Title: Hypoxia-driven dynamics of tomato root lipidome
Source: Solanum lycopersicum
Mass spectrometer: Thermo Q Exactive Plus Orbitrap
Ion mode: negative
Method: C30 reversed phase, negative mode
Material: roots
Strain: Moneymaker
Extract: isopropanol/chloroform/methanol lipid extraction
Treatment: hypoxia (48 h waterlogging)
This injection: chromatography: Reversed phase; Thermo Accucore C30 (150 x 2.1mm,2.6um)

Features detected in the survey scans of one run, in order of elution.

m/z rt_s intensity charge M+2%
531.3027 69 2.2e7 - -
559.3306 69 1.1e7 1 3
277.1841 69 4.3e6 1 -
267.1601 69 3.7e6 1 -
339.1811 69 3.3e6 1 -
239.1286 69 3.3e6 1 -
311.2228 69 2.8e6 1 -
141.0908 69 1.7e6 1 -
236.1051 69 1.6e6 1 -
297.1530 69 1.5e6 1 20
309.2072 69 1.4e6 1 -
363.1153 69 1.3e6 - -
587.3591 69 1.3e6 - -
365.0728 69 1.2e6 - -
221.1540 69 1.2e6 1 -
329.1606 69 1.2e6 1 -
187.1331 69 1.0e6 - -
331.1763 69 9.5e5 1 -
309.1709 69 9.3e5 1 -
681.2977 69 7.6e5 1 -
179.1068 71 1.3e7 1 -
116.9057 71 1.3e7 1 99
197.8071 71 9.0e6 - -
195.8101 71 7.3e6 1 -
199.8042 71 4.3e6 - -
120.8998 71 4.3e6 - -
134.8933 71 2.3e6 - -
251.1651 71 1.5e6 1 -
225.1127 71 1.4e6 - -
201.8013 71 8.7e5 - -
301.1655 72 1.7e6 1 -
660.3422 72 7.3e5 1 -
440.1924 74 4.1e6 1 4
508.1796 74 4.0e6 1 4
394.1868 74 1.8e6 1 4
430.1635 74 1.2e6 1 29
311.1686 74 8.7e5 1 78
174.9551 75 8.1e5 - -
116.9194 77 1.0e6 - -
100.9321 80 2.6e6 - -
116.9195 92 1.5e6 - -
325.1842 93 7.7e5 1 4
293.1792 95 3.2e7 1 4
116.9195 96 1.3e6 - -
132.9221 101 5.3e6 - -
113.9248 101 8.1e5 - -
144.9222 103 1.7e7 1 -
116.9271 103 9.1e6 - -
100.9321 103 3.5e6 - -
145.9224 103 1.9e6 - -
116.9195 103 1.8e6 - -
117.9272 103 1.0e6 1 -
142.9277 103 8.5e5 - -
291.2001 103 7.4e5 1 -
142.9277 108 8.2e5 - -
189.9202 120 3.0e6 - -
145.9300 120 9.6e5 - -
100.9321 121 2.7e6 - -
564.3304 121 8.2e5 1 9
142.9277 121 7.5e5 - -
279.0720 124 8.5e5 1 3
100.9321 125 2.3e6 - -
476.2780 129 1.1e6 - -
100.9321 131 2.4e6 - -
100.9321 135 2.2e6 - -
116.9195 137 1.4e6 - -
100.9321 139 2.3e6 - -
100.9321 149 2.1e6 - -
116.9196 151 1.3e6 - -
116.9195 162 1.3e6 - -
173.9252 162 1.3e6 1 -
540.3304 162 1.0e6 1 6
100.9321 170 2.4e6 - -
116.9195 170 1.4e6 - -
452.2781 170 1.2e6 1 4
149.9357 170 8.3e5 - -
573.3899 175 1.5e6 1 7
142.9277 175 7.6e5 - -
485.3375 184 3.3e6 1 4
116.9195 184 1.4e6 - -
321.2103 188 2.0e6 1 4
116.9195 188 1.4e6 - -
142.9277 188 7.5e5 - -
116.9195 192 1.3e6 - -
219.1748 194 1.4e7 1 1
265.1808 194 8.9e5 1 -
116.9195 199 1.3e6 - -
100.9321 200 2.4e6 - -
100.9321 203 2.5e6 - -
116.9271 208 6.8e6 1 12
116.9195 208 1.5e6 - -
118.9227 216 7.4e5 - -
100.9321 216 2.4e6 - -
142.9277 217 7.3e5 - -
100.9321 219 2.4e6 - -
116.9195 220 1.3e6 - -
100.9321 232 2.4e6 - -
142.9277 232 7.3e5 - -
100.9321 236 2.4e6 - -
118.9228 236 7.7e5 - -
